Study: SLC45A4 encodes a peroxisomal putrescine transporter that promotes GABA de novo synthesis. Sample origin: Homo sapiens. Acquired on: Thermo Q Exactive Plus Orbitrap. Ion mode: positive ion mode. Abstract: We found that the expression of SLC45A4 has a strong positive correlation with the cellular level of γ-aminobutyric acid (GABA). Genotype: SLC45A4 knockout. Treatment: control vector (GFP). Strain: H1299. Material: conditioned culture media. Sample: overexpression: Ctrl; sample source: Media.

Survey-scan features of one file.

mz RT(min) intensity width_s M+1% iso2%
573.936 1.67 2.8e5 11 17 -
569.937 1.71 1.2e6 12 - -
572.935 1.71 1.2e6 12 - -
595.935 1.71 2.7e5 5 - -
554.906 1.77 9.3e6 2 20 5
571.933 1.77 7.5e6 2 20 5
537.879 1.77 2.5e6 2 19 5
552.911 1.77 1.7e6 2 16 -
569.937 1.77 1.5e6 2 17 -
614.939 1.77 7.4e5 2 19 -
535.884 1.77 5.0e5 2 17 -
588.959 1.77 3.4e5 2 21 -
619.882 1.77 2.6e5 2 - -
578.906 1.78 2.2e6 2 21 5
597.913 1.78 7.5e5 2 19 -
595.934 1.78 4.1e5 2 23 -
576.911 1.78 4.1e5 2 17 -
554.906 1.90 5.7e6 2 19 4
571.933 1.90 3.6e6 2 20 4
537.879 1.90 1.8e6 2 18 -
578.906 1.90 1.7e6 2 21 5
552.911 1.90 1.0e6 2 17 -
569.937 1.90 6.3e5 2 16 -
597.912 1.90 5.1e5 2 22 -
614.939 1.90 3.5e5 2 - -
535.884 1.90 3.3e5 2 - -
576.911 1.90 3.1e5 1 - -
274.274 1.92 3.0e5 10 18 -
215.126 1.93 3.2e5 86 - -
361.222 1.94 2.5e6 96 19 -
383.204 1.94 1.1e6 49 19 -
242.079 1.94 5.6e5 20 - -
208.170 1.94 5.2e5 22 16 56
227.068 1.94 3.8e5 19 - -
244.094 1.94 4.7e5 20 - -
114.092 1.95 8.0e5 11 7 -
225.052 1.95 4.2e5 18 - -
193.144 1.96 7.8e5 16 - -
117.103 1.96 3.2e5 14 - -
251.185 1.96 5.0e5 241 - -
288.290 1.96 3.8e5 22 - -
160.062 1.97 2.7e5 7 - -
204.052 1.97 3.0e5 7 - -
203.068 1.98 6.0e5 4 11 -
263.160 1.98 5.0e5 5 12 -
219.134 1.98 4.2e5 5 - -
244.264 1.98 4.1e5 4 16 -
193.002 1.98 3.9e5 5 - -
307.187 1.98 3.7e5 4 - -
554.906 2.00 3.1e6 2 18 4
169.134 2.00 2.5e6 4 10 -
123.056 2.00 2.2e6 4 7 -
571.933 2.00 1.7e6 2 19 5
300.202 2.00 1.7e6 5 13 -
130.159 2.00 9.9e5 4 9 -
537.879 2.00 9.0e5 2 18 -
578.906 2.00 8.5e5 2 19 -
310.201 2.00 8.3e5 5 27 -
552.911 2.00 5.5e5 2 17 -
608.386 2.00 4.2e5 4 23 -
604.354 2.00 3.9e5 4 - -
205.147 2.00 3.6e5 4 - -
516.302 2.00 3.4e5 4 25 -
569.937 2.00 3.0e5 2 - -
230.248 2.00 2.9e5 4 15 -
314.181 2.00 2.8e5 4 - -
524.372 2.00 2.8e5 4 28 -
399.249 2.00 2.7e5 12 29 -
351.213 2.00 2.7e5 4 - -
138.092 2.00 2.6e5 6 - -
597.913 2.00 2.4e5 2 - -
309.127 2.01 1.0e7 4 16 4
256.176 2.01 1.7e6 4 10 -
239.149 2.01 1.6e6 5 11 -
344.228 2.01 1.5e6 4 14 -
388.254 2.01 1.1e6 4 18 -
432.281 2.01 8.9e5 4 20 -
476.307 2.01 7.8e5 4 19 -
212.149 2.01 7.0e5 7 10 -
520.333 2.01 6.9e5 3 22 -
367.180 2.01 5.5e5 3 17 -
564.360 2.01 5.0e5 4 33 -
202.084 2.01 4.8e5 7 - -
496.340 2.01 4.8e5 4 26 -
230.079 2.01 3.8e5 5 - -
560.328 2.01 3.5e5 4 28 -
283.175 2.01 3.4e5 4 - -
648.381 2.01 3.1e5 4 32 -
156.139 2.01 2.8e5 4 - -
652.412 2.01 2.8e5 4 - -
261.131 2.01 2.8e5 4 - -
472.276 2.01 2.4e5 4 - -
195.123 2.01 3.5e6 8 9 -
331.109 2.01 7.5e5 4 15 -
217.105 2.02 6.6e5 12 9 -
124.087 2.02 4.5e5 17 - -
202.180 2.05 7.8e5 5 10 -
173.079 2.05 5.3e5 67 - -
140.002 2.10 4.7e5 75 - -
222.005 2.12 2.4e5 63 - -
241.050 2.21 3.4e5 71 - -
606.370 2.23 2.7e5 13 - -
584.357 2.23 2.6e5 13 - -
628.383 2.24 2.4e5 14 61 -
200.023 2.27 3.5e5 72 - -
571.933 2.31 6.2e6 13 - -
537.879 2.31 2.3e6 13 - -
569.937 2.31 1.2e6 13 - -
597.913 2.31 7.2e5 9 - -
614.939 2.31 6.4e5 9 - -
573.936 2.31 2.9e5 13 - -
152.071 2.32 2.9e5 10 - -
170.081 2.32 5.0e6 10 - -
554.906 2.35 7.9e6 13 20 4
578.906 2.35 1.7e6 13 21 -
552.911 2.35 1.4e6 13 18 -
572.935 2.35 1.2e6 13 - -
171.085 2.35 4.3e5 10 - -
538.881 2.35 4.2e5 13 - -
591.938 2.35 4.1e5 3 28 23
535.884 2.35 3.9e5 13 - -
574.912 2.35 3.3e5 5 26 106
595.935 2.35 3.0e5 9 - -
610.932 2.35 2.9e5 2 29 -
214.988 2.35 2.4e5 14 - -
588.959 2.35 2.6e5 13 - -
175.001 2.38 4.9e5 68 - -
168.066 2.53 5.0e5 8 8 -
578.906 2.56 1.5e6 4 - -
595.935 2.56 2.4e5 3 21 -
591.938 2.57 2.4e5 3 27 27
538.881 2.65 3.8e5 8 - -
591.938 2.65 2.4e5 3 - -
595.934 2.65 2.4e5 4 23 -
572.935 2.72 1.1e6 8 - -
137.046 2.78 3.1e5 11 - -
591.938 2.79 2.4e5 3 27 25
595.935 2.79 2.5e5 4 - -
114.067 2.84 2.5e5 8 - -
554.906 3.03 7.0e6 15 20 5
571.933 3.03 5.6e6 15 - -
537.879 3.03 2.0e6 15 - -
578.906 3.03 1.6e6 13 21 5
552.911 3.03 1.4e6 15 18 -
569.937 3.03 1.1e6 13 - -
597.912 3.03 6.5e5 12 21 -
614.939 3.03 6.0e5 12 21 -
535.884 3.03 3.8e5 13 - -
576.911 3.03 3.0e5 9 - -
573.936 3.03 2.6e5 13 16 -
588.959 3.03 2.5e5 9 20 -
591.938 3.09 2.8e5 2 27 -
144.041 3.15 3.2e5 21 - -
186.062 3.16 6.7e5 20 7 -
711.070 3.22 7.8e5 18 14 -
709.073 3.22 3.8e5 18 - -
713.067 3.28 9.8e5 17 - -
715.064 3.29 7.4e5 18 - -
717.061 3.29 4.0e5 18 8 42
89.035 3.38 9.8e5 22 - -
112.051 3.40 1.1e6 22 - -
203.068 3.40 2.4e5 15 - -
231.063 3.41 5.6e5 21 - -
204.052 3.41 4.0e5 21 - -
122.081 3.44 7.2e5 10 - -
137.046 3.44 2.5e5 20 - -
173.079 3.49 4.7e5 37 - -
591.938 3.49 3.7e5 2 33 -
574.912 3.49 3.1e5 2 27 -
205.097 3.51 6.0e5 13 - -
591.938 3.59 2.5e5 3 - -
166.086 3.72 4.1e6 15 10 -
120.081 3.72 9.5e5 14 8 -
537.879 3.81 4.5e6 5 18 5
578.906 3.81 3.7e6 5 22 5
595.933 3.81 6.8e5 3 18 -
588.959 3.81 4.7e5 5 21 -
591.938 3.81 3.0e5 2 28 49
574.912 3.81 2.9e5 2 26 -
554.906 3.81 1.5e7 5 20 5
571.933 3.81 1.1e7 5 20 5
552.911 3.81 3.0e6 5 16 -
569.937 3.81 2.1e6 5 18 -
597.912 3.81 1.5e6 5 20 5
614.939 3.81 1.3e6 5 22 5
535.884 3.81 8.2e5 5 19 -
576.911 3.81 7.0e5 5 21 -
619.882 3.81 4.0e5 5 30 -
550.915 3.81 2.5e5 3 - -
612.942 3.81 2.5e5 3 33 -
214.988 3.82 2.9e5 15 - -
200.005 3.84 5.6e5 35 - -
104.993 3.87 4.3e5 32 - -
139.988 3.90 4.0e5 37 - -
199.001 3.91 8.6e6 36 - -
200.997 3.91 3.3e6 37 6 -
240.028 3.91 2.9e5 32 - -
175.001 3.91 5.5e5 37 - -
157.974 3.91 3.0e5 37 - -
202.994 3.96 4.9e5 35 - -
595.933 3.96 4.6e5 3 - -
176.140 4.00 2.4e5 6 - -
86.097 4.01 1.9e6 13 7 -
132.102 4.02 1.2e7 13 7 -
595.934 4.02 4.3e5 3 - -
88.051 4.03 4.3e6 16 3 1
419.275 4.03 9.1e5 8 20 -
583.896 4.24 4.3e5 4 - -
557.917 4.24 8.3e5 4 18 5
597.912 4.24 6.0e5 4 - -
337.105 4.24 5.2e5 26 - -
572.935 4.24 5.1e5 4 27 9
614.939 4.24 5.0e5 4 - -
600.923 4.24 4.9e5 4 19 -
299.110 4.24 4.4e5 24 - -
564.890 4.24 2.9e5 4 22 -
540.890 4.25 1.1e6 4 16 5
523.863 4.25 2.4e5 4 - -
105.111 4.26 1.9e6 6 2 -
104.107 4.27 3.3e7 6 0 -
365.136 4.30 5.9e5 25 - -
261.110 4.32 4.9e5 26 14 -
114.103 4.33 2.9e5 70 - -
75.056 4.34 1.2e6 57 - -
526.875 4.39 2.6e5 8 - -
102.067 4.41 3.5e5 146 - -
383.204 4.43 3.4e6 27 20 -
314.181 4.47 2.8e5 16 - -
202.084 4.49 4.0e5 98 - -
132.102 4.51 1.9e7 12 7 -
86.097 4.51 4.3e6 12 7 -
270.155 4.55 5.5e5 7 - -
253.128 4.55 2.5e5 6 - -
335.106 4.58 8.5e6 8 18 -
540.891 4.58 9.1e5 6 - -
555.908 4.58 8.4e5 3 - -
557.917 4.58 6.6e5 6 - -
564.890 4.58 2.4e5 6 23 -
569.938 4.65 7.9e5 7 16 -
597.913 4.65 4.5e5 7 19 -
614.939 4.65 4.1e5 7 - -
579.908 4.65 2.6e5 7 - -
538.880 4.65 2.5e5 7 29 -
591.938 4.71 2.5e5 2 35 23
554.906 4.71 5.1e6 7 18 -
571.933 4.71 3.9e6 7 18 -
537.879 4.71 1.4e6 7 - -
578.906 4.71 1.2e6 7 - -
552.911 4.71 9.6e5 7 17 -
535.884 4.71 2.6e5 7 - -
576.911 4.71 2.4e5 7 18 -
231.084 4.73 5.2e5 8 8 -
209.102 4.73 3.4e5 8 - -
133.032 4.74 2.9e5 16 - -
150.059 4.75 2.5e6 16 6 5
375.099 4.76 2.7e5 8 18 -
353.117 4.77 2.0e6 17 17 4
591.938 4.78 2.6e5 2 30 -
104.107 4.97 6.0e6 8 5 -
554.906 5.12 2.6e6 3 18 4
571.933 5.12 1.7e6 3 19 5
537.879 5.12 8.1e5 3 16 -
578.906 5.12 6.4e5 3 20 -
552.911 5.12 5.0e5 3 15 -
569.937 5.12 3.3e5 3 14 -
597.912 5.12 2.4e5 3 19 -
187.058 5.17 2.6e5 5 - -
215.126 5.22 3.1e5 64 - -
181.994 5.24 3.3e5 102 - -
130.159 5.24 2.7e5 7 - -
193.002 5.25 2.9e5 31 - -
182.081 5.28 1.9e6 15 - -
432.281 5.28 2.7e5 13 19 -
217.105 5.33 6.2e5 28 9 -
200.997 5.41 3.0e6 52 - -
202.994 5.42 4.3e5 52 - -
222.005 5.42 4.0e5 25 - -
139.988 5.42 3.6e5 52 - -
175.001 5.43 8.1e5 49 - -
199.001 5.44 7.7e6 52 7 -
140.002 5.44 6.4e5 49 - -
173.079 5.44 5.6e5 29 - -
181.029 5.44 4.1e6 49 7 -
157.974 5.45 2.9e5 52 - -
165.051 5.47 1.1e6 48 - -
222.055 5.47 5.3e5 49 10 -
119.090 5.47 5.0e5 45 7 -
176.997 5.48 3.4e5 48 - -
118.087 5.49 8.5e6 45 - -
157.134 5.49 3.8e6 175 - -
158.137 5.51 3.6e5 40 - -
247.167 5.61 7.1e5 138 - -
122.081 5.61 1.8e6 8 4 -
241.050 5.62 6.4e5 47 - -
591.938 5.62 3.2e5 5 31 -
106.087 5.63 4.3e5 10 - -
208.044 5.65 2.7e5 86 - -
162.907 5.65 2.6e5 27 - -
164.113 5.66 1.5e6 7 - -
419.276 5.66 5.7e5 68 21 -
200.023 5.67 7.2e5 47 - -
116.071 5.70 1.1e7 11 - -
176.140 5.71 1.2e6 27 - -
117.074 5.72 6.2e5 11 - -
265.112 5.73 3.9e6 9 13 4
122.072 5.73 4.5e5 9 7 -
237.979 5.75 2.8e5 9 - -
78.956 5.75 2.4e5 10 - -
79.990 5.76 5.2e5 11 - -
136.940 5.77 4.9e6 6 2 16
120.967 5.77 7.0e5 9 - -
277.105 5.77 4.8e5 10 - -
234.917 5.77 4.5e5 5 - -
231.100 5.77 2.6e5 10 - -
94.930 5.78 1.4e6 7 - -
176.875 5.78 1.1e6 6 - -
233.079 5.78 1.0e6 10 9 8
218.943 5.78 3.8e5 6 - -
178.874 5.78 2.3e5 6 - -
156.042 5.78 5.4e5 8 - -
400.182 5.78 2.9e5 11 - -
321.131 5.78 2.4e5 11 - -
203.223 5.79 2.0e6 20 - -
189.053 5.79 6.9e5 10 7 8
160.902 5.79 6.6e5 8 - -
147.169 5.79 2.6e5 27 - -
381.110 5.79 2.5e5 10 28 -
165.930 5.79 2.8e5 9 - -
399.178 5.80 1.5e6 11 - -
194.855 5.80 3.2e5 10 - -
129.139 5.80 2.6e5 27 - -
224.018 5.87 6.9e5 11 7 9
315.018 5.87 1.1e6 5 7 17
299.044 5.88 1.0e6 7 10 11
114.103 5.88 3.9e5 53 - -
274.039 5.90 3.9e5 6 - -
537.144 5.90 2.4e5 5 - -
131.118 5.90 2.7e5 10 - -
240.104 5.91 3.0e5 8 - -
277.062 5.92 5.6e7 6 8 11
239.106 5.92 5.0e7 7 8 4
297.159 5.92 7.9e6 7 9 10
298.155 5.92 7.1e6 7 11 5
477.205 5.92 2.1e6 5 21 8
515.162 5.92 1.6e6 4 20 16
194.118 5.92 3.6e5 52 - -
354.170 5.92 3.3e5 5 16 -
499.188 5.93 1.1e6 5 21 9
737.286 5.93 2.9e5 4 29 -
419.275 5.93 6.6e5 13 26 -
533.125 5.93 4.2e5 5 19 48
326.150 5.93 3.3e5 8 16 -
302.115 5.94 9.0e5 6 13 5
263.084 5.94 8.2e5 7 - -
571.933 5.95 2.1e6 16 19 5
554.906 5.95 1.5e6 16 18 4
569.937 5.95 4.1e5 11 17 -
537.878 5.95 3.7e5 16 20 -
265.177 5.95 2.7e5 41 - -
552.911 5.95 2.7e5 16 23 -
591.938 5.95 2.5e5 5 - -
261.088 5.95 1.8e7 7 9 1
154.072 5.95 9.1e5 50 - -
318.080 5.95 2.8e5 10 - -
122.081 5.98 1.0e6 13 - -
208.044 6.00 8.3e5 7 6 -
115.087 6.00 5.7e5 125 - -
203.053 6.00 2.8e5 9 - -
279.039 6.01 3.5e5 11 - -
230.079 6.01 2.4e5 16 - -
144.041 6.01 2.4e5 12 - -
283.070 6.06 5.2e5 13 10 -
162.907 6.07 3.4e5 9 - -
181.994 6.07 2.4e5 4 - -
146.165 6.09 3.1e6 27 - -
152.203 6.09 9.9e5 26 - -
180.979 6.09 3.3e5 7 - -
150.179 6.09 2.4e5 26 - -
222.005 6.10 1.1e6 28 6 -
144.928 6.10 2.5e5 5 - -
168.946 6.10 1.0e6 3 - -
296.918 6.10 4.8e5 4 - -
274.910 6.10 3.7e5 3 - -
234.918 6.11 1.0e6 4 - -
106.972 6.11 6.8e5 2 - -
219.110 6.11 5.6e5 5 - -
104.958 6.11 3.9e5 2 - -
261.110 6.11 6.4e5 17 - -
318.900 6.11 4.0e5 4 - -
280.954 6.12 1.4e6 19 9 41
262.982 6.12 1.1e6 21 - -
337.105 6.12 6.9e5 14 22 -
202.969 6.12 6.7e5 5 - -
120.966 6.12 3.4e5 6 - -
177.135 6.12 3.2e5 2 - -
187.075 6.12 3.0e5 2 - -
380.901 6.12 2.9e5 3 - -
365.136 6.12 9.2e5 14 - -
284.972 6.12 7.4e5 11 - -
299.110 6.12 6.0e5 6 - -
